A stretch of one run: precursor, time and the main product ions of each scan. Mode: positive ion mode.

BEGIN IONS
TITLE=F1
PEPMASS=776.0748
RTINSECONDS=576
447.2934 100
389.2534 87
563.3790 81
117.0951 80
621.4190 72
505.3360 69
679.4600 56
175.1363 55
737.5029 41
331.2114 33
233.1767 32
313.1999 31
186.1271 29
157.1252 28
115.0791 26
751.5015 23
680.4694 23
622.4277 23
506.3389 22
99.0859 21
445.2802 19
619.4031 18
751.8325 18
448.2976 17
564.3792 17
81.0371 16
503.3204 16
371.2434 15
738.5047 14
561.3625 14
133.0887 14
677.4429 14
177.1190 13
390.2587 13
752.5045 13
87.0498 12
END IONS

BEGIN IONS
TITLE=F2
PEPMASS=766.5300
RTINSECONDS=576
175.1363 100
117.0952 82
157.1257 55
115.0804 46
108.0905 46
233.1794 34
99.0854 31
87.0491 30
712.4714 29
751.4981 23
712.1267 21
133.0907 20
137.1094 17
707.4763 16
737.4911 15
462.2881 15
166.1302 14
707.1476 13
763.4809 13
367.2715 12
712.8000 12
764.5061 11
706.8047 11
764.8079 11
89.0628 11
177.1187 10
405.2464 10
498.3027 10
166.0939 10
751.8451 10
101.1003 9
291.2161 9
447.2714 9
188.1066 9
309.2277 9
END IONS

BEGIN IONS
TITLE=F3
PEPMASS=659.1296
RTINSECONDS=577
117.0959 100
447.2963 77
99.0852 73
175.1368 68
389.2541 66
563.3766 66
505.3366 52
115.0798 51
465.2675 50
177.1156 49
87.0486 48
157.1263 45
523.3105 43
133.0903 43
621.4268 42
407.2291 39
349.1869 36
639.4136 34
108.0913 34
331.2138 33
233.1771 33
657.4201 33
653.4070 32
581.3535 29
363.2028 28
END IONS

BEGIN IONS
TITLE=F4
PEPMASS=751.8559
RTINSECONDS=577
697.4575 100
697.7897 76
117.0967 75
99.0850 66
749.4886 66
175.1369 63
166.0935 57
133.0909 57
87.0492 55
157.1266 54
177.1178 43
698.4641 43
748.8054 40
698.1182 39
737.4899 38
233.1801 38
108.0899 38
463.2881 38
737.1591 35
750.0241 35
736.8304 33
749.1545 33
144.0828 31
692.4705 31
711.4551 31
639.3972 31
115.0791 30
593.3895 30
END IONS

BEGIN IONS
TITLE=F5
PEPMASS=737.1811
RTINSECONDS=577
117.0957 100
735.5084 94
683.1175 87
734.1398 71
682.7863 63
233.1812 60
133.0906 59
734.4722 51
175.1370 50
157.1259 49
454.2881 44
734.8052 44
683.4429 42
735.1514 40
115.0781 38
391.2328 37
735.1188 36
683.7819 34
89.0641 34
132.1067 34
87.0496 31
733.4744 31
177.1158 30
695.4518 30
688.1238 29
99.0840 29
349.1901 28
164.9229 28
688.4537 28
653.4066 26
END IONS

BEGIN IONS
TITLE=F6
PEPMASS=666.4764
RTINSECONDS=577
663.4328 100
663.7702 63
447.2902 58
117.0938 55
664.1027 54
389.2479 52
664.4379 43
418.2601 41
662.9558 38
505.3322 38
644.4334 38
563.3713 29
663.0805 27
407.2276 25
331.2072 25
644.1010 24
534.3391 24
175.1366 23
133.0907 22
349.1836 21
476.2973 21
115.0793 20
313.2018 20
87.0483 20
621.4126 19
186.1278 18
157.1250 18
233.1776 17
477.3037 17
581.3510 17
644.7675 17
390.2541 17
465.2691 17
639.3900 16
621.9163 15
662.7449 15
END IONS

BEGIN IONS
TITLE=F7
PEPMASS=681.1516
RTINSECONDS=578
659.1085 100
677.7640 100
658.7738 98
679.4566 88
678.0997 88
678.4436 78
659.4418 77
117.0946 77
678.7802 63
679.1156 62
389.2550 55
175.1377 50
142.9439 47
505.3364 43
447.2916 41
677.4266 39
679.1867 37
440.2723 35
411.2478 35
115.0793 34
393.2117 33
563.3819 28
157.1236 27
621.4188 26
233.1793 24
99.0845 24
639.1649 23
659.7725 23
527.3285 23
498.3129 22
678.9334 22
556.3512 22
133.0913 21
663.4473 20
409.2727 20
654.4391 20
END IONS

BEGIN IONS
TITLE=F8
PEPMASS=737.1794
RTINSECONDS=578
735.5048 100
117.0960 93
133.0910 82
175.1364 66
682.7760 51
683.4406 48
157.1281 45
734.1344 45
683.1150 42
722.4816 39
389.2524 37
115.0793 37
734.8139 36
722.1489 36
87.0494 36
709.4678 36
734.4732 36
695.4634 35
233.1802 34
733.4663 32
418.2577 32
541.3464 28
99.0847 27
89.0645 27
177.1170 27
505.3230 27
END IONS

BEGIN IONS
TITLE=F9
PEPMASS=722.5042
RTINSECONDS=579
719.4643 100
719.8006 82
175.1379 78
117.0940 70
133.0909 55
719.9665 54
115.0796 53
157.1248 50
668.1104 50
720.4292 48
720.4707 44
719.7199 42
720.1256 40
142.9423 40
720.7701 39
447.2900 37
421.2461 37
87.0492 36
667.4547 36
461.2873 35
99.0863 34
233.1787 33
435.2573 33
668.4415 30
177.1178 29
505.3219 28
89.0653 27
695.4492 27
463.2881 26
493.3037 26
667.7903 25
END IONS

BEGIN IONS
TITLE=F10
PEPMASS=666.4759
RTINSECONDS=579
663.4331 100
644.0974 66
117.0947 61
505.3287 52
664.1037 50
644.4348 49
663.7685 48
664.4368 45
447.2885 44
389.2546 42
662.9653 39
563.3732 37
133.0899 33
175.1369 33
233.1800 33
349.1858 33
644.7614 31
621.4243 30
639.4020 30
418.2545 28
663.0859 27
476.2993 26
663.9568 23
313.2001 22
662.7382 21
664.7709 20
331.2072 20
447.7798 20
157.1268 19
506.3326 17
581.3540 17
371.2418 17
89.0652 16
438.2850 16
END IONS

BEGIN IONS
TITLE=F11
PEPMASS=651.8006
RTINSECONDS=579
650.1721 100
649.4247 99
649.9193 90
648.7582 74
117.0950 65
133.0900 63
389.2538 59
649.0925 58
649.7649 44
447.2945 43
175.1365 39
233.1790 37
483.3072 31
421.2438 30
648.4286 29
454.2820 29
425.2645 28
367.2247 28
363.2001 28
563.3831 27
505.3373 26
621.4188 24
157.1252 22
108.0909 21
650.1018 21
89.0649 21
338.2017 20
425.7666 19
157.1056 19
87.0488 19
409.2692 19
454.7867 18
396.2451 18
380.2472 18
467.3090 17
570.3744 17
END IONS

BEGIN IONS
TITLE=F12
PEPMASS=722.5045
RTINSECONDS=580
117.0948 100
719.4628 67
668.4435 62
175.1370 58
720.1235 51
99.0846 47
133.0898 47
668.1165 47
142.9429 46
157.1252 44
446.2780 37
720.4374 37
720.7664 36
719.7963 35
719.7237 33
667.4557 33
439.2821 32
233.1774 31
719.9694 30
89.0639 29
177.1166 29
668.7753 28
695.4553 28
115.0792 28
667.7935 27
468.2992 26
595.3694 26
87.0489 26
END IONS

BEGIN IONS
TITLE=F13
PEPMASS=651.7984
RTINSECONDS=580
650.1714 100
649.4288 94
117.0954 92
649.9222 88
447.2967 86
649.0918 80
389.2534 78
648.7593 66
175.1370 49
563.3813 48
483.3047 45
233.1806 44
505.3383 44
363.1997 43
454.2886 43
396.2422 42
425.2633 40
648.4297 38
649.7635 38
157.1256 37
305.1636 36
409.2667 36
367.2211 35
380.2488 31
621.4210 31
313.2007 31
421.2441 30
512.3261 30
650.1013 29
133.0910 28
331.2115 28
454.7847 28
115.0794 26
89.0643 26
570.3741 26
629.7599 25
END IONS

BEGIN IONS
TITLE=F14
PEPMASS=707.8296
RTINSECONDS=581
117.0954 100
704.7837 77
705.4636 74
705.1210 73
582.4540 70
133.0901 66
175.1374 64
115.0794 64
157.1257 50
87.0481 46
583.4558 42
233.1763 42
166.0897 39
432.2724 36
439.2831 34
421.2436 32
435.2602 31
653.4283 31
651.4323 30
706.0835 29
99.0842 29
89.0645 28
705.7977 28
704.1314 27
659.1099 27
688.4622 26
389.2522 25
405.2496 25
END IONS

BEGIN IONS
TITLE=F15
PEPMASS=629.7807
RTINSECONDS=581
628.1591 100
627.9103 88
117.0959 34
157.1268 23
175.1370 21
389.2524 20
447.2937 19
493.3021 15
505.3329 12
233.1787 11
627.4156 11
99.0853 11
108.0910 11
115.0801 11
331.2119 10
621.4137 10
563.3778 10
551.3445 8
89.0641 8
137.1127 8
319.1766 8
133.0913 8
87.0500 7
81.0356 7
609.3813 7
435.2573 7
487.3327 7
END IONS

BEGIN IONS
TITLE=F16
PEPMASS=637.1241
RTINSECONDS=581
634.4199 100
634.7553 88
634.0809 80
389.2532 63
117.0944 61
635.4119 57
447.2931 56
175.1362 53
403.2527 49
490.3127 45
635.0896 42
461.2924 40
505.3358 39
432.2720 36
233.1771 36
319.1747 35
99.0844 34
634.9057 33
133.0904 32
177.1155 31
374.2311 30
519.3285 30
380.2494 30
409.2713 28
89.0635 27
563.3752 27
313.2036 26
435.2620 26
157.1271 25
438.2941 24
371.2422 24
432.7691 23
467.3141 22
377.2164 21
345.2082 21
493.3020 21
END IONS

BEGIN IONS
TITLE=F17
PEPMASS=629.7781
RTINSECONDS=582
628.1600 100
627.9107 78
117.0952 35
175.1364 27
447.2963 26
389.2533 23
505.3328 19
99.0849 18
87.0484 18
133.0897 17
563.3773 16
621.4183 15
233.1766 14
108.0909 14
157.1233 13
89.0638 13
551.3400 12
319.1773 12
391.2334 11
435.2595 11
115.0805 11
177.1157 10
377.2145 9
609.3868 9
331.2092 9
623.4062 9
439.2795 8
END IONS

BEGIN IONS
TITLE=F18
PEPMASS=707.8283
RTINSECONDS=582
117.0960 100
582.4529 91
175.1384 80
157.1263 59
704.7846 50
133.0889 49
115.0783 47
705.1190 43
705.4527 39
87.0498 38
177.1169 37
99.0858 36
705.7722 35
89.0646 32
653.4293 31
593.3835 31
461.2878 30
233.1776 30
535.3422 30
419.2575 28
583.4662 27
108.0913 26
653.7631 26
681.4502 26
391.2350 26
579.3754 26
565.3674 25
435.2592 25
END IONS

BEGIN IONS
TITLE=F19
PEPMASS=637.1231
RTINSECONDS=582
447.2965 100
117.0955 99
635.4117 95
634.0784 76
432.2757 75
389.2520 71
634.4178 71
635.1584 71
175.1369 67
635.0865 67
634.7542 66
505.3386 65
621.4189 61
563.3751 50
380.2491 49
634.9095 46
403.2514 46
133.0903 43
377.2167 43
490.3128 42
461.2928 41
374.2307 41
319.1753 40
519.3370 36
99.0853 36
313.2039 35
233.1776 34
351.2310 34
435.2573 31
157.1277 30
331.2118 29
445.2827 28
345.2136 26
108.0904 26
448.2974 26
87.0488 25
END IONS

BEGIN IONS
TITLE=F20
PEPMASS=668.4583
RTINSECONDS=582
644.0959 100
644.4343 75
644.7680 68
117.0958 68
665.9537 55
563.3823 54
664.9328 50
447.2941 49
389.2445 47
313.2018 39
505.3255 39
621.4119 38
175.1364 37
133.0896 37
157.1274 37
666.2144 35
665.4462 33
81.0361 32
438.2881 32
115.0799 31
89.0645 30
380.2411 30
666.4644 29
177.1150 29
331.2115 27
166.0963 27
666.7099 26
468.3005 25
615.0824 25
144.0812 23
349.1862 22
132.1064 22
END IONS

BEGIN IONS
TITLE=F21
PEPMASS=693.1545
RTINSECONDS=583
117.0948 100
691.4721 99
690.4542 54
133.0903 52
175.1373 44
690.1057 44
157.1254 40
673.4461 38
115.0786 37
99.0845 33
690.7802 33
691.0836 30
108.0911 29
87.0490 28
675.6943 26
446.2897 25
89.0639 25
690.9733 23
435.2603 23
563.3800 23
132.1058 22
675.9456 22
651.4299 21
637.4183 21
507.3094 20
419.2682 19
623.3983 19
END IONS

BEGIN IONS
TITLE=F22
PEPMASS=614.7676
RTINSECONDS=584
447.2950 100
389.2520 79
117.0958 79
175.1367 74
391.2341 67
505.3365 62
157.1265 61
115.0800 47
611.4220 46
133.0913 45
108.0916 44
563.3760 41
233.1777 34
313.2029 33
449.2740 33
429.2844 32
611.9257 31
99.0861 30
612.4232 28
137.1111 26
177.1154 26
507.3225 26
463.2929 25
613.1379 25
END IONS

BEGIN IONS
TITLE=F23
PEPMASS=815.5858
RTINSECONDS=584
117.0947 100
447.2972 95
621.4221 87
679.4583 85
505.3354 82
563.3755 81
389.2521 63
175.1357 57
795.5355 51
186.1275 51
157.1270 50
737.4983 49
99.0864 46
233.1760 43
157.1099 37
215.1470 36
622.4257 36
800.5289 35
680.4681 32
331.2097 31
738.5073 31
END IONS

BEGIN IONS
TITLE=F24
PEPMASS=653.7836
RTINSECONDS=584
629.4242 100
117.0935 73
447.2945 63
629.7484 58
108.0900 58
389.2544 49
563.3774 47
650.6756 46
630.0870 46
650.4193 46
621.4115 45
505.3332 43
115.0803 42
233.1777 38
175.1378 33
157.1268 33
380.2479 32
371.2391 30
446.7728 29
446.2755 28
650.1841 27
99.0840 26
512.3347 26
132.1055 23
313.2026 23
351.2296 23
475.2897 23
634.1047 23
133.0904 23
END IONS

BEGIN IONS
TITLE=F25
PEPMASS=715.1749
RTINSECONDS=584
264.2719 100
713.4887 69
693.4680 56
692.7955 55
712.1276 51
693.1332 51
712.7982 50
712.4663 45
711.7889 31
447.2956 29
713.1327 28
518.4949 28
536.5051 27
252.2717 26
117.0956 25
711.4480 22
175.1363 21
133.0908 20
433.2628 20
679.4622 19
505.3344 19
563.3727 18
491.3051 18
693.7971 17
166.0945 17
520.3262 16
233.1787 16
675.9468 16
115.0784 16
658.7692 16
389.2506 16
549.3510 16
375.2209 15
495.2846 15
437.2385 15
265.2728 15
END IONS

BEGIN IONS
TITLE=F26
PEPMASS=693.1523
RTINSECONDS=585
691.4739 100
117.0962 64
133.0902 47
175.1365 46
505.3335 34
447.2935 33
389.2476 32
691.0853 28
87.0489 28
157.1279 24
393.2125 23
638.7451 22
690.9800 22
99.0835 22
690.4573 22
115.0783 20
233.1750 19
504.3290 19
405.2455 19
639.0852 18
665.4373 18
567.3344 17
END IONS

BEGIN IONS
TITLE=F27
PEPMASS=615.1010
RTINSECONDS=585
389.2533 100
447.2951 97
117.0963 93
505.3371 84
613.1418 81
563.3764 73
613.3931 70
175.1376 62
612.8952 59
446.2809 53
133.0909 53
331.2104 52
507.3145 51
108.0906 47
371.2452 45
391.2335 42
333.1919 38
99.0840 38
579.3724 38
449.2768 37
87.0479 36
429.2843 36
313.2020 35
388.2409 34
409.2682 33
END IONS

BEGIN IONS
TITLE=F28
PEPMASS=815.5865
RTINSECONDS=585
447.2961 100
563.3785 97
389.2541 89
679.4586 85
175.1358 84
505.3341 83
117.0940 82
621.4158 78
737.5013 73
186.1281 70
756.8376 67
756.5030 63
233.1779 52
622.4235 41
215.1489 40
157.1258 39
756.1727 36
313.1986 34
99.0853 33
END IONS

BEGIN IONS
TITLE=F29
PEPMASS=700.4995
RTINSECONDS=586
697.4565 100
698.1256 94
697.7888 84
117.0963 69
678.4464 58
698.4616 41
678.7919 39
233.1773 39
505.3362 38
447.2850 38
133.0891 37
678.1226 36
389.2490 35
393.2129 32
697.7037 31
679.4591 29
563.3734 29
175.1367 27
498.3112 26
556.3505 26
331.2094 23
698.7874 23
440.2682 23
527.3280 22
697.1127 22
99.0854 21
621.4129 21
411.2491 20
644.4327 20
469.2896 20
353.2104 18
585.3782 18
679.1243 18
87.0480 17
451.2510 17
349.1901 17
END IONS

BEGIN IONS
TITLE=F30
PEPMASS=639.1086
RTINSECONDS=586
389.2532 100
117.0954 73
447.2903 70
615.0793 69
614.7448 56
505.3366 47
175.1350 43
637.4330 42
313.1978 40
615.4169 35
637.1854 35
108.0899 32
432.2663 32
636.9346 32
563.3624 31
564.3830 30
103.0431 30
133.0916 30
619.4134 29
635.9150 29
157.1100 28
438.2811 27
331.2150 26
621.4110 26
99.0865 26
END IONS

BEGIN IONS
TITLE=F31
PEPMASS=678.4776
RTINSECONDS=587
675.6923 100
675.4396 88
675.9428 79
676.1936 36
117.0951 30
676.4426 27
133.0904 23
675.7734 21
157.1250 18
175.1366 18
177.1154 18
389.2521 18
108.0904 18
621.4194 17
99.0849 16
447.2937 16
664.4339 14
419.2678 13
233.1782 13
89.0642 13
505.3371 13
563.3779 13
477.3079 12
535.3446 11
405.2510 11
87.0480 11
421.2470 11
363.1989 11
375.2389 11
END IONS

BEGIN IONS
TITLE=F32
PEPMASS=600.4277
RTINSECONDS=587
389.2532 100
563.3769 90
117.0950 88
108.0898 81
447.2958 69
87.0490 67
175.1370 64
157.1272 59
115.0796 58
233.1779 58
166.1321 57
505.3339 50
405.2464 48
331.2142 47
99.0849 46
424.2711 43
535.3514 41
429.2794 38
137.1114 37
597.4156 35
463.2867 35
448.3038 34
133.0918 34
596.9257 32
313.2019 32
419.2675 32
347.2100 30
579.3790 27
598.3964 27
477.3058 26
END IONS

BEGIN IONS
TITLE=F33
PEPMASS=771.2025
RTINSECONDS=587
157.1266 100
133.0893 98
99.0852 92
756.5056 77
717.1459 76
768.4899 72
716.8060 72
175.1386 69
117.0952 68
756.1738 58
717.4730 55
233.1795 54
769.5017 51
447.2829 49
767.5156 45
693.1315 43
89.0648 43
115.0805 43
769.1780 42
697.4380 42
418.2552 40
497.3263 40
177.1160 38
403.2427 38
393.2087 37
498.3129 37
717.8031 36
166.0966 35
421.2490 34
623.4034 33
END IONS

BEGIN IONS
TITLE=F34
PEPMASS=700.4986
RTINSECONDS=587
697.4501 100
678.4539 93
678.1235 91
697.7887 72
678.7906 64
698.1240 57
447.2906 56
697.1164 47
117.0950 47
389.2494 45
133.0899 43
563.3804 39
679.4595 39
498.3128 38
505.3297 35
698.4586 35
440.2694 33
393.2148 30
621.4218 30
556.3563 26
469.2942 25
625.3801 25
175.1358 25
382.2260 25
556.8500 24
157.1249 23
115.0806 23
679.1284 23
527.3384 22
411.2481 22
99.0844 21
696.7791 20
498.8159 19
255.1599 18
144.0807 18
698.7902 18
END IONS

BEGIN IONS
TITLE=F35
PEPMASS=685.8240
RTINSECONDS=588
683.1216 100
683.4499 92
682.7811 82
447.2874 67
117.0957 60
683.7852 53
389.2482 51
682.4240 50
663.7777 50
505.3238 48
663.4412 45
133.0904 43
175.1375 40
476.2983 37
563.3654 36
534.3444 36
664.1160 36
621.4103 35
349.1863 32
177.1163 29
407.2278 29
418.2563 27
157.1241 26
679.4622 26
684.1161 26
505.8239 25
87.0489 25
89.0639 24
108.0899 23
115.0800 22
629.4351 22
99.0853 21
465.2688 21
682.6884 21
233.1766 21
313.2055 20
END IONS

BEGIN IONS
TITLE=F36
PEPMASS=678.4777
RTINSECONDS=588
675.6899 100
675.9395 89
675.4392 77
117.0959 57
447.2928 57
175.1370 53
99.0866 40
505.3346 40
157.1252 38
87.0482 38
389.2568 36
563.3761 34
676.1897 34
89.0637 33
115.0816 33
133.0909 32
313.2010 32
177.1167 31
676.4427 29
639.3903 28
665.4405 28
512.3267 28
465.2743 27
653.4125 27
523.3099 26
477.3017 26
407.2283 25
595.3712 25
581.3499 25
621.4158 25
651.4337 23
END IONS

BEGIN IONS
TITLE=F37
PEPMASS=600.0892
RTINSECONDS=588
175.1375 100
447.2942 99
596.9190 82
117.0969 79
389.2534 70
563.3812 68
597.4196 65
405.2488 44
233.1804 39
89.0645 37
157.1267 34
535.3548 34
108.0905 33
429.2855 33
87.0482 32
331.2106 32
347.2026 31
99.0867 31
419.2676 30
506.3430 30
505.3369 29
END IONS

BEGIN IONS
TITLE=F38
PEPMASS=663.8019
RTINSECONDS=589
117.0959 100
175.1367 91
389.2522 72
133.0893 63
157.1254 59
660.9240 58
421.2469 58
87.0488 51
505.3367 49
660.6702 48
653.4045 47
371.2404 44
99.0854 44
115.0792 42
363.2006 42
479.2837 40
661.4413 40
108.0914 38
447.2935 37
233.1799 37
419.2628 36
433.2715 36
651.4227 34
END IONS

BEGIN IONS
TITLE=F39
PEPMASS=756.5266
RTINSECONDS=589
753.4907 100
702.4618 85
177.1156 84
175.1373 80
99.0853 78
117.0957 67
115.0792 61
133.0905 57
678.4571 52
702.1259 51
89.0643 48
754.5045 47
157.1262 47
702.7982 46
707.4667 38
754.1587 37
541.3475 36
753.8235 35
563.3647 34
505.3147 34
741.4965 34
527.3243 33
741.8253 33
87.0483 32
752.8002 32
151.0895 30
446.2876 29
END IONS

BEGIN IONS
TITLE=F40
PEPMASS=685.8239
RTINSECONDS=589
663.4462 100
683.4492 95
663.7794 84
447.2880 76
664.1155 66
505.3300 62
389.2449 60
563.3705 60
117.0951 54
621.4155 49
682.7785 48
349.1855 47
682.4260 45
476.2989 41
175.1374 32
418.2613 32
133.0901 30
233.1797 30
684.1241 29
371.2400 26
99.0841 26
407.2251 26
313.2025 25
679.4648 25
639.3923 25
186.1281 24
380.2514 23
177.1178 23
683.1182 23
438.2922 22
642.6672 22
683.7805 21
448.2975 21
331.1994 20
195.1175 20
505.8257 20
END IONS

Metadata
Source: Mus musculus
Acquired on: impact
Method: LC-MS C18 positive ESI, maXis Impact
Material: feces
Latitude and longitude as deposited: 32.84 N, 117.26 W
Health: Chagas disease (infected)
Treatment: Trypanosoma cruzi infection (CL+Luc)
Time: day 21 post-infection
Infection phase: post
Extract: 50% methanol
Repository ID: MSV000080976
